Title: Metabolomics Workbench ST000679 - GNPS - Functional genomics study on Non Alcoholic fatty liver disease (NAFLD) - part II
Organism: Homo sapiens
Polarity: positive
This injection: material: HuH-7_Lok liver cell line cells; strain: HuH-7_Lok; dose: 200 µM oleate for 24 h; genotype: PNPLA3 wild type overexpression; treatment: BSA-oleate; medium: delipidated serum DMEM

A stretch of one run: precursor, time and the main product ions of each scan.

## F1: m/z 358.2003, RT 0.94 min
#ProductMz,norm. int.
88.112,0.026
98.975,0.031
152.061,0.026
229.041,0.030
256.964,0.707
297.991,0.029
313.142,0.027
341.094,1.000
341.232,0.023
358.202,0.170

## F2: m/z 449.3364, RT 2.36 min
#ProductMz,norm. int.
59.062,0.393
88.111,0.016
171.110,0.018
171.151,0.017
301.140,0.013
366.214,0.025
367.252,0.009
414.307,0.013
449.337,1.000

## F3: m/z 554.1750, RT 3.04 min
#ProductMz,norm. int.
207.032,0.078
223.063,0.226
266.998,0.156
281.051,0.196
297.081,0.054
341.021,0.030
355.070,0.623
371.102,1.000
445.122,0.023
519.141,0.054
537.149,0.111
554.175,0.335

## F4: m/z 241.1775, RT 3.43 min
#ProductMz,norm. int.
54.988,0.028
71.953,0.020
98.975,1.000
127.086,0.022
128.090,0.026
140.002,0.547
158.997,0.170
159.031,0.124
180.978,0.247
181.028,0.101
200.023,0.075
200.059,0.110

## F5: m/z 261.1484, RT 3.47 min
#ProductMz,norm. int.
59.065,0.034
98.976,1.000
99.977,0.419
140.002,0.168
141.004,0.117
141.036,0.117
158.994,0.418
159.029,0.522
159.998,0.374
160.037,0.138
174.116,0.116
198.075,0.062
200.020,0.124
200.052,0.062
201.026,0.279
201.058,0.233
201.066,0.031
201.072,0.155
201.117,0.031
219.121,0.097
226.161,0.099
226.171,0.099
226.188,0.033

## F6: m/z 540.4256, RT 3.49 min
#ProductMz,norm. int.
145.100,0.017
149.097,0.059
163.108,0.054
165.091,0.091
189.093,0.039
191.106,0.262
193.091,0.023
207.098,0.020
209.121,0.032
210.152,0.016
211.095,0.038
235.097,0.121
253.106,0.228
262.121,0.014
271.112,0.100
283.051,0.019
313.282,0.015
436.935,0.018
482.252,0.051
487.383,0.027
496.299,0.056
505.358,0.019
505.376,0.021
505.402,0.034
522.413,0.043
523.398,0.531
523.450,0.026
540.433,1.000

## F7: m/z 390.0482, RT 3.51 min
#ProductMz,norm. int.
57.073,0.067
88.112,0.058
111.042,0.059
111.048,0.054
129.051,0.115
130.056,0.122
131.061,0.092
147.062,0.089
149.024,0.082
149.073,0.053
150.030,0.054
167.032,0.042
242.188,0.105
243.186,0.068
260.200,0.097
261.190,0.100
286.986,0.037
329.923,0.050
329.960,0.050
348.983,0.068
349.051,0.061
355.273,0.172
355.297,0.134
372.273,0.042
372.315,0.299
373.175,0.074
373.287,0.074
373.322,1.000

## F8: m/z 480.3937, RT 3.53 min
#ProductMz,norm. int.
88.112,0.618
89.070,0.017
89.116,0.252
90.088,0.021
90.119,0.023
167.992,0.198
223.064,0.018
281.053,0.014
379.245,0.016
420.029,0.025
429.101,0.017
462.215,0.013
462.241,0.039
462.261,0.070
463.365,0.038
463.395,0.041
480.395,1.000

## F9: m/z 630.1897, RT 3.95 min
#ProductMz,norm. int.
207.032,0.042
223.063,0.133
224.063,0.050
225.061,0.074
266.999,0.082
268.000,0.035
268.996,0.077
281.049,0.081
282.053,0.037
283.051,0.076
297.081,0.039
299.083,0.035
341.020,0.051
343.015,0.104
355.069,0.288
356.070,0.176
357.069,0.469
371.101,0.338
372.102,0.216
373.099,0.600
429.089,0.033
431.086,0.110
445.120,0.051
446.122,0.048
447.118,0.211
595.153,0.101
613.170,0.073
630.194,1.000

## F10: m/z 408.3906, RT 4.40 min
#ProductMz,norm. int.
71.087,0.031
113.132,0.034
149.023,1.000
167.033,0.150
261.148,0.035
279.158,0.108
391.284,0.618
408.393,0.024

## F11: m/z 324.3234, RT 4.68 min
#ProductMz,norm. int.
86.097,0.017
139.015,0.007
149.023,0.341
181.059,0.010
205.085,0.137
223.108,0.037
279.092,0.017
279.159,0.291
282.180,0.026
289.170,0.014
307.170,0.008
307.257,0.009
324.326,1.000

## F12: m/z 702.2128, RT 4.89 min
#ProductMz,norm. int.
207.028,0.017
223.062,0.077
266.999,0.061
281.051,0.099
297.084,0.067
315.092,0.013
341.018,0.151
355.069,0.388
371.101,0.411
429.089,0.265
445.120,0.267
463.131,0.020
503.099,0.017
519.130,0.023
642.057,0.013
667.172,0.115
685.170,0.014
702.213,1.000

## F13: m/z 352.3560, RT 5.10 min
#ProductMz,norm. int.
74.098,0.142
86.097,0.011
269.157,0.006
279.093,0.008
352.356,1.000

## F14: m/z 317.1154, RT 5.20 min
#ProductMz,norm. int.
59.064,0.024
88.111,0.011
88.118,0.014
98.973,0.008
102.130,0.008
128.954,0.034
132.069,0.009
142.086,0.016
151.046,0.010
164.920,0.014
196.957,0.012
210.995,0.040
254.222,0.013
254.987,0.017
256.962,0.209
258.247,0.022
264.238,0.009
274.149,0.009
274.978,0.014
275.983,0.014
298.897,0.024
298.944,0.028
300.153,0.019
317.115,1.000

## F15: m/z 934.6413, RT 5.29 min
#ProductMz,norm. int.
415.173,0.033
471.238,0.039
527.301,0.074
563.227,0.020
581.241,0.044
583.366,0.018
619.285,0.022
637.302,0.067
639.426,0.016
675.351,0.037
693.362,0.101
731.414,0.067
749.428,0.179
787.483,0.018
805.492,0.063
843.540,0.011
861.545,0.023
899.591,0.009
917.610,0.009
934.643,1.000

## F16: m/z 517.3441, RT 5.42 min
#ProductMz,norm. int.
59.062,0.082
125.103,0.084
127.081,0.071
127.120,0.092
239.092,0.146
239.154,0.078
251.041,0.209
297.132,0.043
301.140,0.229
307.106,0.242
307.120,0.127
323.228,0.226
337.119,0.058
363.172,1.000
394.954,0.075
412.942,0.051
413.259,0.102
419.232,0.540
434.207,0.079
455.016,0.054
457.224,0.107
457.282,0.551
461.271,0.054
464.397,0.054
475.284,0.130
475.308,0.301
482.397,0.097
500.371,0.281

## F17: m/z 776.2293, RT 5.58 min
#ProductMz,norm. int.
147.065,0.007
207.031,0.013
221.084,0.008
223.063,0.041
266.998,0.039
281.051,0.113
297.082,0.042
341.017,0.099
355.070,0.259
371.100,0.314
389.111,0.021
415.036,0.019
429.088,0.147
445.119,0.162
503.109,0.104
519.140,0.037
725.175,0.007
741.196,0.123
776.232,1.000

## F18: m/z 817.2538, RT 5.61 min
#ProductMz,norm. int.
59.061,0.071
184.074,0.009
413.269,0.022
427.284,0.017
632.560,0.037
671.384,0.011
755.156,0.040
757.030,0.006
757.143,0.006
817.260,1.000

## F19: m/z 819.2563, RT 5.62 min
#ProductMz,norm. int.
59.062,0.077
184.072,0.031
229.142,0.014
429.242,0.414
429.265,0.010
429.273,0.043
634.602,0.047
696.953,0.012
721.444,0.037
732.517,0.022
766.500,0.013
775.217,0.026
802.424,0.039
819.257,1.000

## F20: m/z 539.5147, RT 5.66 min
#ProductMz,norm. int.
59.062,0.112
88.112,0.408
105.028,0.020
177.062,0.008
182.113,0.013
206.115,0.010
252.125,0.023
261.111,0.192
301.140,0.018
452.408,0.052
453.267,0.020
479.272,0.055
481.257,0.014
495.306,0.067
522.414,0.080
539.514,1.000

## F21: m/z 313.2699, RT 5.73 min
#ProductMz,norm. int.
65.042,0.020
91.055,0.766
121.030,0.022
149.023,1.000
205.086,0.310
239.070,0.050
296.189,0.021
296.225,0.037
313.270,0.084

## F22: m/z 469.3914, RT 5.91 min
#ProductMz,norm. int.
59.063,0.042
71.088,0.026
85.102,0.040
88.116,0.032
112.115,0.023
118.121,0.021
133.087,0.021
191.150,0.022
199.095,0.064
253.278,0.044
253.294,0.064
283.184,0.106
284.174,0.086
324.328,0.074
353.304,0.031
353.320,0.022
366.903,0.026
395.396,0.027
409.019,0.028
409.041,0.024
409.258,0.032
409.303,0.024
424.383,0.044
434.334,0.024
452.351,0.029
452.381,0.081
467.789,0.042
469.387,1.000

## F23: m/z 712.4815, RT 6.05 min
#ProductMz,norm. int.
59.064,0.008
101.109,0.014
102.128,0.078
151.109,0.011
165.093,0.010
193.160,0.042
221.152,0.037
307.116,0.011
311.282,0.010
363.172,0.085
411.278,0.017
419.236,0.130
475.295,0.212
495.398,0.007
499.232,0.019
523.436,0.007
555.295,0.006
571.466,0.006
583.321,0.008
591.380,0.007
611.353,0.017
611.385,0.008
639.362,0.024
647.422,0.022
677.538,0.008
695.440,0.303
712.481,1.000

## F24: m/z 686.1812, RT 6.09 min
#ProductMz,norm. int.
149.023,0.258
167.033,0.059
205.085,0.081
207.031,0.035
223.063,0.090
261.148,0.032
266.998,0.070
279.159,0.278
281.049,0.178
297.082,0.058
341.023,0.023
355.070,0.604
371.102,0.593
373.070,0.018
373.093,0.024
391.284,0.801
408.310,0.033
429.075,0.030
429.097,0.052
623.910,0.018
669.164,0.043
686.182,1.000

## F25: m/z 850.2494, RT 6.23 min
#ProductMz,norm. int.
147.065,0.005
207.030,0.007
221.081,0.006
223.062,0.020
266.997,0.021
281.049,0.060
297.082,0.023
341.016,0.063
355.069,0.243
371.101,0.202
415.037,0.016
429.089,0.112
445.119,0.108
463.128,0.006
503.107,0.037
519.138,0.024
549.487,0.007
551.505,0.012
577.119,0.014
577.142,0.008
577.524,0.026
593.157,0.006
799.197,0.005
815.214,0.117
850.249,1.000

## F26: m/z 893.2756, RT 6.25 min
#ProductMz,norm. int.
59.062,0.044
413.275,0.008
414.265,0.006
593.514,0.011
718.046,0.005
771.121,0.005
780.536,0.005
781.580,0.008
808.487,0.085
808.563,0.005
830.970,0.013
833.167,0.005
833.250,0.007
833.526,0.007
849.084,0.005
862.326,0.005
863.268,0.005
893.281,1.000

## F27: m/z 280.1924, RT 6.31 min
#ProductMz,norm. int.
121.028,0.045
122.032,0.035
149.023,0.987
150.026,1.000
205.085,0.062
206.089,0.169

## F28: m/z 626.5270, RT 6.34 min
#ProductMz,norm. int.
139.113,0.023
165.126,0.034
181.124,0.020
185.115,0.046
197.152,0.021
217.142,0.039
277.216,0.335
295.227,0.449
309.242,0.563
327.253,0.440
348.334,0.021
413.272,0.028
591.501,0.137
591.529,0.032
609.510,1.000
626.530,0.841

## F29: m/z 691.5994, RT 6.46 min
#ProductMz,norm. int.
88.113,0.031
301.140,0.337
413.266,1.000
691.598,0.289

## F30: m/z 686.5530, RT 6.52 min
#ProductMz,norm. int.
113.132,0.030
149.023,0.368
167.031,0.087
185.078,0.029
205.085,0.090
261.150,0.035
279.159,0.371
391.283,1.000
408.313,0.060
413.288,0.116
427.306,0.046
441.323,0.089
523.470,0.503
537.491,0.078
686.559,0.603
